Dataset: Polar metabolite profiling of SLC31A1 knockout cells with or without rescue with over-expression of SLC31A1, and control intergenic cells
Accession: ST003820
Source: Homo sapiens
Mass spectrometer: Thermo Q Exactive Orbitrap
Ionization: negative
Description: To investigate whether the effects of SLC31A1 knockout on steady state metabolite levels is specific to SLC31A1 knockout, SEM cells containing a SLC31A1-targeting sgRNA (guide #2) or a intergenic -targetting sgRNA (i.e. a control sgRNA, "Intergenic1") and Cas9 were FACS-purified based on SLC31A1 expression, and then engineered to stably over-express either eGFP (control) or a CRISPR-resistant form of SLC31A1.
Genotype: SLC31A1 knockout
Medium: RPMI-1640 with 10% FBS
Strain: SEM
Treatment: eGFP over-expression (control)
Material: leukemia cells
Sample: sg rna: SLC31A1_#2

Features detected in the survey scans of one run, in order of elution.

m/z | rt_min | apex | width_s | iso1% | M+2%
337.042 | 12.54 | 2.2e6 | 12 | 13 | -
138.020 | 12.54 | 1.8e6 | 55 | 6 | -
362.993 | 12.54 | 1.5e6 | 374 | - | -
196.903 | 12.54 | 7.7e5 | 31 | - | -
248.041 | 12.54 | 7.2e5 | 20 | 14 | -
154.014 | 12.54 | 5.3e5 | 45 | - | -
792.936 | 12.54 | 4.0e5 | 40 | 36 | -
405.006 | 12.54 | 3.5e5 | 11 | - | -
428.933 | 12.54 | 3.3e5 | 15 | - | -
201.004 | 12.54 | 3.2e5 | 13 | - | -
113.025 | 12.54 | 3.1e5 | 23 | - | -
286.068 | 12.56 | 3.4e6 | 11 | 15 | 3
135.030 | 12.56 | 2.8e6 | 11 | - | -
153.990 | 12.56 | 7.9e5 | 8 | - | -
700.052 | 12.56 | 5.0e5 | 11 | 32 | -
197.974 | 12.56 | 3.5e5 | 15 | - | -
404.004 | 12.59 | 1.9e6 | 10 | - | -
287.052 | 12.59 | 4.4e5 | 11 | - | -
237.025 | 12.59 | 3.2e5 | 9 | - | -
656.890 | 12.59 | 3.1e5 | 33 | - | -
326.061 | 12.61 | 7.5e5 | 11 | 15 | -
295.885 | 12.61 | 3.3e5 | 27 | - | -
790.939 | 12.62 | 1.3e6 | 40 | - | -
233.030 | 12.64 | 3.7e5 | 23 | - | -
273.883 | 12.64 | 2.0e6 | 31 | - | -
350.861 | 12.64 | 1.3e6 | 32 | - | -
192.911 | 12.64 | 9.2e5 | 32 | - | -
274.881 | 12.64 | 9.2e5 | 30 | - | -
270.889 | 12.64 | 5.1e5 | 29 | - | -
195.906 | 12.67 | 2.5e6 | 32 | - | -
153.991 | 12.67 | 1.1e6 | 6 | - | -
125.002 | 12.67 | 7.6e5 | 24 | - | -
459.907 | 12.67 | 6.3e5 | 33 | - | -
307.031 | 12.67 | 4.2e5 | 21 | - | -
76.970 | 12.70 | 3.0e6 | 24 | - | -
257.982 | 12.70 | 1.5e6 | 3 | 13 | 6
394.938 | 12.70 | 5.1e5 | 8 | - | -
791.941 | 12.70 | 4.1e5 | 45 | - | -
416.948 | 12.70 | 3.2e5 | 3 | 19 | -
95.980 | 12.73 | 2.0e6 | 166 | - | -
